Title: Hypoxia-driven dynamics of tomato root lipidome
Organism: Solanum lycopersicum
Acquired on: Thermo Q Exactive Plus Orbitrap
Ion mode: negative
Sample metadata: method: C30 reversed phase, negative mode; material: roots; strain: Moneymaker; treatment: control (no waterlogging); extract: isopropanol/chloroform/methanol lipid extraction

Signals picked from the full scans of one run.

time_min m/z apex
2.85 377.1906 5.6e5
2.85 146.9206 5.1e5
2.85 131.9144 4.5e5
2.85 417.2288 3.8e5
2.85 328.0584 3.7e5
2.85 134.9206 3.5e5
2.85 304.2284 3.4e5
2.85 343.1852 3.1e5
2.85 479.1580 3.1e5
2.85 235.9259 2.8e5
2.85 115.8791 2.3e5
2.85 466.1087 2.2e5
2.85 599.1728 2.2e5
2.85 443.3491 2.1e5
2.85 482.1038 2.0e5
2.85 357.0311 2.0e5
2.85 381.0849 1.8e5
2.85 583.2794 1.8e5
2.85 437.1477 1.3e5
2.85 509.2844 1.3e5
2.85 287.9037 1.3e5
2.85 513.2791 1.3e5
2.85 158.9088 1.3e5
2.85 507.2683 1.2e5
2.85 180.0310 1.1e5
2.85 513.2218 1.1e5
2.85 492.1703 1.1e5
2.85 300.1038 1.1e5
2.85 455.2376 1.0e5
2.85 162.9302 1.0e5
2.85 379.2279 1.0e5
2.85 301.9556 9.1e4
2.85 324.8680 8.4e4
2.88 131.0602 7.7e5
2.88 337.2174 2.8e5
2.88 154.9318 2.7e5
2.88 115.9236 2.6e5
2.88 445.1779 2.3e5
2.88 501.0998 2.1e5
2.88 520.1983 1.6e5
2.88 271.2280 1.5e5
2.88 491.1678 1.4e5
2.88 480.2737 1.3e5
2.88 158.9816 1.2e5
2.88 425.2272 1.1e5
2.88 395.2596 9.5e4
2.88 328.0984 9.2e4
2.88 116.9691 8.8e4
2.91 518.1831 6.2e5
2.91 299.0956 5.3e5
2.91 178.0436 4.3e5
2.91 409.2267 3.2e5
2.91 180.9726 2.5e5
2.91 115.9606 2.3e5
2.91 341.8576 2.3e5
2.91 148.9380 1.6e5
2.91 396.8846 1.5e5
2.91 131.0573 1.4e5
2.91 578.3480 1.0e5
2.91 483.2358 9.6e4
2.91 630.2711 8.3e4
2.93 216.8534 4.4e5
2.93 117.9239 3.5e5
2.93 359.1802 2.2e5
2.93 666.0602 1.9e5
2.93 650.2521 1.9e5
2.93 585.3048 1.6e5
2.93 386.9807 1.6e5
2.93 408.1212 1.3e5
2.93 531.2689 1.2e5
2.93 116.9311 1.1e5
2.93 504.2626 1.1e5
2.93 556.9128 1.1e5
2.93 178.9769 1.1e5
2.93 215.8456 9.9e4
2.93 293.0869 8.9e4
2.93 602.1185 8.7e4
2.93 261.9142 8.4e4
2.93 558.9094 8.3e4
2.93 452.0931 8.1e4
2.96 147.0553 3.3e5
2.96 342.8551 2.1e5
2.96 547.3005 2.0e5
2.96 522.2066 1.6e5
2.96 442.0888 1.5e5
2.96 635.2598 1.4e5
2.96 325.0789 1.4e5
2.96 627.2833 1.1e5
2.96 225.0335 9.7e4
2.96 343.8528 9.7e4
2.96 383.2233 9.6e4
2.96 239.0595 9.1e4
2.96 159.8929 8.8e4
2.96 577.2748 8.4e4
2.99 173.9253 8.1e5
2.99 100.9245 7.4e5
2.99 166.9775 5.8e5
2.99 663.2843 4.4e5
2.99 102.9305 3.1e5
2.99 145.9256 2.9e5
